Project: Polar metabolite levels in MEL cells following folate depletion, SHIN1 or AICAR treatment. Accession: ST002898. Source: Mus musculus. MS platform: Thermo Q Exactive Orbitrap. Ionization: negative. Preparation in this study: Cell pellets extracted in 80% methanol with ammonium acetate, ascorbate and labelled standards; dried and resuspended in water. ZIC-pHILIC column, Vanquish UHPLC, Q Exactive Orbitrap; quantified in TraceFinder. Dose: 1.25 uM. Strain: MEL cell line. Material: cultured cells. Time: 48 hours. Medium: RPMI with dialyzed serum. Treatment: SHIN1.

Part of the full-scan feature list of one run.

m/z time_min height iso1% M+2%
71.014 10.20 1.1e6 - -
147.030 10.24 8.3e6 5 1
117.019 10.24 3.2e6 4 -
606.074 10.28 1.2e7 19 6
302.533 10.28 2.7e6 22 -
168.990 10.32 1.3e6 - -
361.017 10.32 1.1e6 10 -
100.004 10.32 1.1e6 - -
258.038 10.35 1.6e6 6 -
231.014 10.35 1.1e6 11 -
191.019 10.39 9.2e6 7 1
129.019 10.39 4.7e6 6 1
209.030 10.39 1.8e6 6 -
87.009 10.39 1.7e6 4 -
231.051 10.39 1.0e6 9 -
105.019 10.47 5.6e6 - -
163.025 10.51 4.2e6 5 -
207.014 10.51 3.8e6 6 2
229.011 10.62 1.3e6 7 -
185.009 10.62 1.3e6 9 -
377.016 10.62 1.0e6 15 -
105.019 10.66 1.3e8 - -
103.003 10.66 1.1e6 - -
321.027 10.70 4.2e6 11 3
130.014 10.70 2.8e6 - -
396.971 10.70 1.9e6 12 11
185.020 10.70 1.2e6 6 -
320.030 10.70 1.1e6 - -
355.015 10.74 4.2e6 10 -
206.030 10.74 4.1e6 7 -
174.004 10.74 3.5e6 6 -
392.027 10.74 2.9e6 12 9
112.004 10.74 2.2e6 4 -
114.019 10.74 1.8e6 - -
102.019 10.74 1.8e6 - -
376.997 10.74 1.2e6 12 -
363.001 10.78 8.4e7 12 3
177.004 10.78 2.2e7 6 2
106.022 10.78 4.0e6 - -
333.059 10.78 2.5e6 15 3
133.014 10.81 3.7e7 4 1
362.005 10.81 2.1e7 - -
319.011 10.81 6.0e6 11 2
115.003 10.81 3.1e6 6 -
158.009 10.81 2.5e6 6 -
318.015 10.81 1.4e6 - -
107.023 10.81 1.1e6 - -
198.986 10.81 1.1e6 - -
86.024 10.85 5.5e6 3 -
96.969 10.85 5.4e6 - -
170.993 10.85 1.2e6 - -
179.056 10.89 6.2e6 7 -
321.046 10.89 1.0e6 - -
393.011 10.93 4.6e7 13 3
392.015 10.93 1.2e7 - -
146.993 10.97 1.0e6 - -
75.009 11.00 1.4e7 2 -
94.980 11.00 6.4e6 - -
423.022 11.04 2.0e8 13 4
207.014 11.04 2.0e8 6 2
422.026 11.04 4.8e7 - -
135.035 11.04 5.3e6 - -
437.018 11.04 3.5e6 17 -
438.981 11.04 3.0e6 17 -
647.005 11.04 2.4e6 27 -
88.988 11.04 2.4e6 - -
117.019 11.04 2.2e6 - -
89.024 11.04 2.1e6 - -
493.070 11.04 1.7e6 - -
228.996 11.04 1.5e6 - -
135.030 11.08 6.8e8 - -
415.036 11.08 8.2e6 16 5
137.034 11.08 6.8e6 6 -
456.992 11.08 3.1e6 19 -
184.001 11.08 2.6e6 - -
285.049 11.08 2.4e6 10 -
72.993 11.08 1.4e6 - -
89.006 11.08 1.4e6 - -
103.003 11.08 1.2e6 - -
87.009 11.08 1.2e6 - -
263.475 11.12 6.3e6 26 -
527.956 11.12 4.9e6 29 13
104.035 11.12 4.9e6 - -
735.981 11.12 3.5e6 33 20
135.024 11.12 3.2e6 - -
426.021 11.12 1.4e6 - -
505.987 11.14 1.8e7 12 3
136.033 11.16 3.1e7 - -
565.048 11.16 5.1e6 17 4
367.486 11.16 1.3e6 - -
176.020 11.19 1.3e7 6 -
104.035 11.19 9.8e6 4 -
163.025 11.19 1.4e6 - -
422.992 11.19 1.2e6 - -
132.030 11.19 1.1e6 - -
134.047 11.23 2.0e6 11 -
308.978 11.23 1.5e6 - -
351.037 11.38 2.0e6 - -
425.080 11.38 1.6e6 15 -
135.024 11.38 1.5e6 - -
259.022 11.38 1.3e6 11 -
184.985 11.46 4.6e6 4 -
118.998 11.54 2.7e7 3 1
335.006 11.54 1.9e7 10 3
334.010 11.54 4.5e6 - -
75.009 11.54 2.0e6 3 -
246.990 11.54 1.9e6 7 -
338.066 11.73 3.8e6 11 5
88.988 11.73 2.8e6 - -
105.019 11.73 2.7e6 - -
75.009 11.73 1.2e6 - -
94.980 11.77 5.6e6 - -
374.997 11.77 1.2e6 10 -
313.003 11.81 1.6e6 8 4
304.995 11.81 1.2e6 8 -
166.975 11.84 3.6e6 3 -
165.040 11.84 3.3e6 5 -
209.030 11.84 2.6e6 7 -
336.057 11.84 1.4e6 - -
158.009 11.84 1.1e6 5 -
88.988 11.92 4.7e7 2 1
220.939 11.92 9.2e6 3 3
617.153 11.92 2.0e6 20 11
298.916 11.92 1.7e6 - -
308.072 11.92 1.0e6 23 -
611.146 11.96 2.6e7 25 9
305.068 11.96 1.4e7 24 -
210.972 11.96 3.3e6 - -
148.954 11.96 1.8e6 - -
270.938 11.96 1.5e6 - -
306.066 11.96 1.0e6 32 -
88.988 12.00 4.9e7 2 1
288.949 12.00 2.4e6 - -
128.035 12.00 1.1e6 7 -
204.999 12.07 1.2e6 7 -
304.982 12.11 1.7e6 - -
96.960 12.15 3.9e6 - -
194.927 12.15 2.8e6 - -
174.040 12.15 1.7e6 8 -
402.995 12.15 1.2e6 12 -
504.929 12.17 6.7e6 25 14
482.960 12.19 1.7e7 10 3
251.961 12.19 5.5e6 21 -
338.988 12.23 8.0e6 6 2
173.009 12.23 4.6e6 7 1
129.019 12.23 2.2e6 6 -
290.967 12.23 1.6e6 6 2
191.019 12.27 6.4e7 7 1
111.008 12.27 4.2e6 6 -
294.993 12.27 2.6e6 5 3
372.970 12.34 2.3e6 14 5
259.009 12.34 1.0e6 11 -
319.030 12.42 1.7e6 - -
354.061 12.46 3.7e6 11 4
481.977 12.46 3.4e6 11 4
251.469 12.46 2.4e6 19 -
337.041 12.50 1.1e6 12 -
94.980 12.58 5.1e6 - -
390.068 12.61 1.1e7 15 3
304.031 12.77 1.2e6 11 3
344.026 12.85 7.1e6 14 2
388.944 12.85 1.3e6 6 3
304.060 12.89 2.2e6 12 5
334.041 12.96 3.1e6 12 3
116.983 13.00 6.2e6 3 1
94.980 13.00 4.6e6 - -
320.026 13.08 2.2e6 12 3
521.983 13.15 1.9e6 11 4
543.951 13.15 1.4e6 27 15
94.980 13.18 4.5e6 - -
347.025 13.38 2.3e6 14 3
186.004 13.45 1.1e6 5 -
127.003 13.62 2.3e6 6 1
94.981 13.65 4.1e6 - -
94.980 13.80 4.7e6 - -
173.104 13.89 7.1e6 6 -
172.958 13.92 1.8e6 - -
183.112 13.92 1.8e6 - -
131.082 13.92 1.1e6 5 -
94.980 14.61 4.1e6 - -
299.004 14.69 2.3e6 12 2
186.004 14.83 1.2e6 6 1
94.980 14.98 3.9e6 - -
94.980 15.58 3.8e6 - -
194.906 15.91 1.7e6 - -
94.980 16.38 3.8e6 - -
94.980 16.88 3.6e6 - -
94.981 16.93 3.1e6 - -
100.985 17.36 1.4e6 - -
100.985 17.43 3.8e6 - -
94.980 17.53 3.8e6 - -
144.975 17.75 4.3e6 - -
100.985 17.79 2.8e7 - -
683.441 17.82 1.4e6 - -
484.849 17.82 1.3e6 - -
145.983 17.82 1.0e6 - -
612.798 17.84 2.0e7 8 3
506.831 17.84 1.4e7 6 3
771.746 17.84 3.5e6 - -
401.369 17.84 3.1e6 8 -
453.849 17.84 2.9e6 7 -
526.827 17.84 1.9e6 10 -
877.710 17.84 1.8e6 - -
754.085 17.84 1.5e6 - -
613.299 17.84 1.3e6 114 -
767.416 17.84 1.2e6 - -
633.295 17.84 1.2e6 55 -
228.931 17.86 8.0e7 2 1
400.867 17.86 7.2e7 5 2
334.896 17.86 6.0e7 4 2
188.939 17.86 5.6e7 2 1
294.903 17.86 4.5e7 3 2
122.967 17.86 3.8e7 1 -
367.882 17.86 3.3e7 4 -
347.885 17.86 2.8e7 5 -
440.860 17.86 2.5e7 6 3
268.924 17.86 2.0e7 3 -
206.949 17.86 1.6e7 2 -
140.978 17.86 1.3e7 1 -
824.727 17.86 1.0e7 11 5
718.762 17.86 8.0e6 10 2
312.914 17.86 7.5e6 4 3
632.794 17.86 7.4e6 9 -
685.777 17.86 6.6e6 12 -
579.810 17.86 6.3e6 8 -
559.814 17.86 5.8e6 - -
930.691 17.86 5.7e6 11 6
738.758 17.86 4.4e6 15 -
314.899 17.86 3.5e6 - -
791.742 17.86 3.3e6 11 -
368.383 17.86 2.7e6 53 -
844.725 17.86 2.6e6 13 -
348.387 17.86 2.4e6 55 -
96.988 17.86 1.9e6 - -
897.706 17.86 1.6e6 17 -
802.738 17.86 1.4e6 - -
732.093 17.86 1.3e6 - -
666.281 17.86 1.2e6 62 -
719.264 17.86 1.2e6 68 -
652.790 17.86 1.1e6 - -
860.050 17.86 1.0e6 - -
686.279 17.86 1.0e6 78 -
665.779 17.89 7.0e6 11 -
144.975 17.89 4.5e6 3 -
908.708 17.89 1.3e6 12 -
272.921 17.89 1.2e6 - -
654.788 17.89 1.0e6 16 -
166.957 17.91 9.7e6 - -
546.823 17.91 8.9e6 7 4
80.012 17.91 2.0e6 - -
789.406 17.91 1.2e6 - -
162.960 17.94 6.1e7 1 1
184.968 17.94 8.0e6 2 2
480.852 17.94 1.4e6 8 -
673.768 17.96 1.8e6 - -
726.749 17.98 1.7e6 17 -
693.764 17.98 1.6e6 - -
640.780 17.98 1.6e6 23 -
746.745 17.98 1.2e6 23 -
779.732 17.98 1.0e6 19 -
620.784 18.01 1.9e6 16 -
116.959 18.01 1.8e6 - -
567.801 18.03 1.2e6 16 -
408.854 18.05 6.9e6 11 -
355.872 18.05 5.4e6 9 -
375.868 18.05 5.2e6 10 -
840.703 18.05 2.0e6 13 10
587.797 18.05 1.4e6 18 -
946.668 18.05 1.1e6 16 12
456.834 18.08 5.8e6 5 7
144.975 18.08 4.0e6 - -
522.805 18.08 3.9e6 7 7
628.771 18.08 3.6e6 12 8
562.799 18.08 2.8e6 6 10
342.883 18.08 1.7e6 12 8
734.736 18.08 1.5e6 17 9
416.841 18.10 1.2e7 6 6
383.855 18.10 1.6e6 21 -
310.877 18.13 1.1e7 4 7
350.870 18.13 1.0e7 4 7
363.859 18.13 1.8e6 21 -
644.745 18.13 1.3e6 22 14
244.905 18.15 1.7e7 2 7
538.779 18.15 2.0e6 6 15
284.898 18.15 1.6e6 - -
424.828 18.15 1.6e6 29 -
578.772 18.15 1.0e6 9 17
432.815 18.17 4.9e6 9 12
472.808 18.17 2.6e6 5 14
204.913 18.22 2.3e7 2 8
366.844 18.22 5.1e6 4 13
178.934 18.22 4.1e6 2 7
488.781 18.22 1.5e6 6 23
554.754 18.22 1.3e6 7 19
138.941 18.24 1.1e7 1 7
260.879 18.24 1.0e7 2 14
326.851 18.24 7.3e6 4 14
182.931 18.24 4.6e6 2 7
448.789 18.24 3.1e6 9 23
200.942 18.24 2.0e6 3 7
72.970 18.27 3.7e6 - -
382.818 18.27 3.1e6 4 22
94.980 18.27 2.8e6 - -
156.952 18.27 2.3e6 - -
342.825 18.29 4.5e6 4 21
464.763 18.29 1.8e6 6 25
220.887 18.32 1.7e7 3 14
398.792 18.32 2.0e6 4 29
276.853 18.34 5.6e6 3 22
480.737 18.34 1.1e6 6 34
320.843 18.34 1.0e6 4 22
116.959 18.36 2.0e7 1 8
160.949 18.36 6.8e6 2 8
72.970 18.36 4.3e6 - -
358.799 18.36 2.7e6 4 29
95.986 18.36 2.3e6 - -
139.975 18.36 1.9e6 - -
154.915 18.39 3.3e6 1 14
198.905 18.39 3.3e6 3 15
414.765 18.39 1.0e6 4 39
236.861 18.41 9.0e6 2 21
292.827 18.41 1.9e6 - -
336.817 18.44 1.2e6 5 28
72.970 18.51 3.7e6 - -
94.980 18.61 2.8e6 - -
94.980 19.41 2.6e6 - -
94.980 19.94 2.4e6 - -
94.980 20.51 2.6e6 0 -
